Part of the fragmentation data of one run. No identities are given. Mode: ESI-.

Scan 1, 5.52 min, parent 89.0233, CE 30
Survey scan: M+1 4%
89.0233 100
87.0074 4
83.9507 3
58.0830 3

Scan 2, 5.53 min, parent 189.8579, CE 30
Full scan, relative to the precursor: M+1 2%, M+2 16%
143.8645 100
102.9478 30
61.9871 16
101.9509 15
87.9241 6
146.9380 5
145.9411 5
189.8585 4
161.8752 3
102.9220 3

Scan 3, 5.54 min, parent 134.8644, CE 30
134.8646 100
90.9972 3
91.9218 2
90.9235 1

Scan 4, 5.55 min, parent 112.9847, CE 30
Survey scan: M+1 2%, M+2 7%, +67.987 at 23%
68.9945 100
112.9847 4

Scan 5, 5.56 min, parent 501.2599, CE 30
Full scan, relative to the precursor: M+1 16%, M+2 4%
61.9871 100

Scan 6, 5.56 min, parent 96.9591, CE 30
96.9591 100
78.9579 17
79.9562 5

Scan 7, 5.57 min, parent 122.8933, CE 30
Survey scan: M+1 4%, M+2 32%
122.8933 100
94.9919 18
87.9239 18
78.9969 14
95.0127 14

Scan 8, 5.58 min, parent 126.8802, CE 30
126.8802 100
83.0485 5
50.9057 4
85.0278 4
56.0854 4

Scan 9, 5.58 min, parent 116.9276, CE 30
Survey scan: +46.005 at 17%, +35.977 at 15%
116.9277 100
99.9248 27
73.0282 7
66.0086 4
80.0275 2

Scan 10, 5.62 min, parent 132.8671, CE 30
132.8671 100
68.9946 10
61.9872 2
112.9845 2
115.0027 2
63.9911 1
69.8888 1

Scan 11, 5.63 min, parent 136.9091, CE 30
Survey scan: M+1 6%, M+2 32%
92.9189 100
93.0336 15
108.9368 4
108.0207 3
56.9104 2

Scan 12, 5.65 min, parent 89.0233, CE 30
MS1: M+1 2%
89.0233 100
77.6997 3
53.1704 3

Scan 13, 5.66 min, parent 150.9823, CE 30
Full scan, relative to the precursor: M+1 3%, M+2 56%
106.9920 100
63.0019 44
136.0156 22
122.9511 6
61.9871 4
104.9268 3
94.9920 3
150.9825 3
103.9193 3
106.9561 3

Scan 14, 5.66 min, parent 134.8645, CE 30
134.8645 100
90.9232 2
90.9969 2
80.9484 2
63.0591 1

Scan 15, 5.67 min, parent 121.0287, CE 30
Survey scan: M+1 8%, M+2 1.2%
121.0286 100
93.0336 18
61.9869 6
93.0794 4
109.1423 4
53.9206 3

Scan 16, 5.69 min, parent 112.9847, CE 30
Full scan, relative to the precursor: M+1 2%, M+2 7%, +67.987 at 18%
68.9945 100
112.9848 4

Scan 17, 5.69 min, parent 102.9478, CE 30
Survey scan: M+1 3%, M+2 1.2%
87.9242 100
59.0127 16
53.9036 12

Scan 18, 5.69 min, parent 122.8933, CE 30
122.8933 100
78.9972 21
95.0129 18
87.9241 11
62.0443 9
63.9675 8

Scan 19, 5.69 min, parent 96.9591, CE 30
96.9590 100
78.9578 17
79.9562 7

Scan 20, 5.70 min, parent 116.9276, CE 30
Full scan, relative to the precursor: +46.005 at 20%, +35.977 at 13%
116.9276 100
99.9247 26
66.0084 8
73.0281 6
100.9249 2
59.0125 2
83.8916 1

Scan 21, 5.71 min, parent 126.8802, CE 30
126.8805 100
92.6265 8
71.1424 5
75.5218 5
80.0299 5
66.2700 5
63.2165 5
51.7960 4

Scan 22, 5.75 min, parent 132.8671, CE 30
132.8671 100
68.9947 12
112.9845 3
61.9871 2
79.9438 1
68.0775 1
67.0305 1
51.0641 1

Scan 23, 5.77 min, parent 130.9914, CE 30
61.9871 100
102.9879 5

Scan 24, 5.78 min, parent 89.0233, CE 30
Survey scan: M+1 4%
89.0233 100
71.0127 3
87.3007 3
56.4882 3
69.6456 2
50.9191 2

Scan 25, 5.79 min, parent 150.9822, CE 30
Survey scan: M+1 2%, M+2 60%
106.9920 100
63.0020 53
136.0156 33
122.9512 9
106.9563 8
103.9193 4
61.9870 4
150.9829 3
104.9274 3
94.9920 3

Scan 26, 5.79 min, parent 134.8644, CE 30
134.8645 100
90.9969 2
90.9236 2
91.9217 2

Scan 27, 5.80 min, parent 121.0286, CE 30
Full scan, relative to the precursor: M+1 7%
121.0288 100
93.0334 16
107.1180 4

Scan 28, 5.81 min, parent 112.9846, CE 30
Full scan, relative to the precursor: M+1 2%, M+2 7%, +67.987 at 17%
68.9946 100
112.9843 4

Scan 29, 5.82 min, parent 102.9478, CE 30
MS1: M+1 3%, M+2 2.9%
87.9244 100
78.0460 15
88.9966 13

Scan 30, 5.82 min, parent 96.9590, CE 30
96.9591 100
78.9579 17
79.9561 6

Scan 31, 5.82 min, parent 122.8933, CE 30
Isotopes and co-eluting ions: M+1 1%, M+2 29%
122.8931 100
95.0128 14
78.9970 13
87.9244 8
79.9287 8

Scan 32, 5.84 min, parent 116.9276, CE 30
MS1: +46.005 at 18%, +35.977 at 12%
116.9276 100
99.9247 25
66.0085 7
73.0282 6
90.0084 2
59.0126 2
71.0487 1

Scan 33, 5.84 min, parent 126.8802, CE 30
126.8799 100
69.8820 6
61.0676 5
63.9544 5

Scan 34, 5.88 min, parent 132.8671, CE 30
132.8671 100
68.9944 8
63.9914 2
106.0693 1
53.9702 1
61.9869 1
68.9173 1

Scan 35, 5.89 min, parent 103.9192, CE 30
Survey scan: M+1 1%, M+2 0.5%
103.9193 100
87.9243 6
61.9872 4
83.5951 3
94.4329 3
57.7859 3
53.7814 2
57.1088 2
56.1392 2
52.5327 2

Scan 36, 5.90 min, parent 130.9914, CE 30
61.9871 100
102.9878 4
130.9913 2

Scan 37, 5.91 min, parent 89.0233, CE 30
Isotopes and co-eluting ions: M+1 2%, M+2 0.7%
89.0232 100
65.8269 2
82.7073 2
60.4183 2

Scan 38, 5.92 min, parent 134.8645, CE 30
134.8646 100
91.9221 2
79.9395 1

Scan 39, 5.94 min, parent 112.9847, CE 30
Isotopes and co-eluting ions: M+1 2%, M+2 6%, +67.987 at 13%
68.9945 100
112.9844 3

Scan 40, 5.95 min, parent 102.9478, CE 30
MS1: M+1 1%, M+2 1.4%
87.9242 100
59.0125 10
70.8836 10

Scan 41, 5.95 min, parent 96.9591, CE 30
96.9591 100
78.9579 18
79.9562 6

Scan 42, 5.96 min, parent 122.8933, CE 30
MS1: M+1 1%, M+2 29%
122.8933 100
87.9242 11
101.0911 9
78.9968 9

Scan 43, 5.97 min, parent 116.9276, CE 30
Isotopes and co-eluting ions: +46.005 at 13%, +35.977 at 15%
116.9277 100
99.9247 30
66.0085 8
73.0282 7
90.0087 2
59.0124 2
81.0059 1

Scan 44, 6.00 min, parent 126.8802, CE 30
126.8801 100
87.2665 8
83.0491 8
103.9919 8
109.6397 8
113.2727 7
61.6383 7
97.6200 7
63.2826 6
87.5806 6

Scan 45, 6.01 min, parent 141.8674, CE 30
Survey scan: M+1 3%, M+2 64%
141.8675 100
123.9013 25
99.9247 5
131.0787 4

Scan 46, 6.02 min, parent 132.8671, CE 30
132.8671 100
68.9946 9
122.8471 1
61.9870 1
50.9597 1
56.0205 1

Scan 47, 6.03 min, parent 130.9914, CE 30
61.9871 100
102.9877 3

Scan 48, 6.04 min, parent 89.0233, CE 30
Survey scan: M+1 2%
89.0233 100
75.0941 3
70.7671 3
75.1864 3
53.3965 3
62.8621 2

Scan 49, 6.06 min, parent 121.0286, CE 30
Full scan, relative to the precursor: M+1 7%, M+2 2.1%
121.0287 100
93.0333 18
61.9872 5
59.9785 4
67.9900 4

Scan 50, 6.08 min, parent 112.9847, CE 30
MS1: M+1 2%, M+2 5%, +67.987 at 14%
68.9945 100
112.9847 3

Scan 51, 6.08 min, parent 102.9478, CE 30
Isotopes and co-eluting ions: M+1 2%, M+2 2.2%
87.9241 100
68.9178 14
56.9527 12

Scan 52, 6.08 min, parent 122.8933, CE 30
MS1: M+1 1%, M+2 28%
122.8934 100
78.9970 17
87.9244 13
61.9870 13
62.9908 10
80.0392 9
52.9414 9

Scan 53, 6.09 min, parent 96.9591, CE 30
96.9591 100
78.9579 16
79.9562 6

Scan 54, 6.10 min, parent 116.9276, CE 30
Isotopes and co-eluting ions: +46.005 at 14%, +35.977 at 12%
116.9276 100
99.9248 27
66.0084 5
73.0283 3
59.0125 2
104.9852 1
90.0086 1
71.0490 1

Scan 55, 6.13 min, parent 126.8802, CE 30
126.8800 100
76.8748 6
95.0192 6

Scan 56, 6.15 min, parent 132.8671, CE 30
132.8670 100
68.9944 10
112.9844 2
75.4165 1
56.1186 1
63.7061 1

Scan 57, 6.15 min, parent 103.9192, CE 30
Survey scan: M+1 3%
103.9193 100
61.9872 4
101.9434 3
82.1580 3
59.4813 3

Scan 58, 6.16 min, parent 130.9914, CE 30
61.9871 100
102.9878 4

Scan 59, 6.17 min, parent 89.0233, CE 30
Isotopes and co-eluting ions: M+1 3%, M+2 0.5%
89.0233 100
58.1646 3

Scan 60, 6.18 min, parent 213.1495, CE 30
122.8933 100
168.8867 34
186.8973 21
61.9871 15

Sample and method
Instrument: Thermo Q Exactive Orbitrap
Run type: pooled QC
Method: negative mode, reversed phase
This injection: chromatography: Reversed phase; Acquity UPLC HSS T3 (150 x 2.1mm,1.8um); material: Cultured cells
Study: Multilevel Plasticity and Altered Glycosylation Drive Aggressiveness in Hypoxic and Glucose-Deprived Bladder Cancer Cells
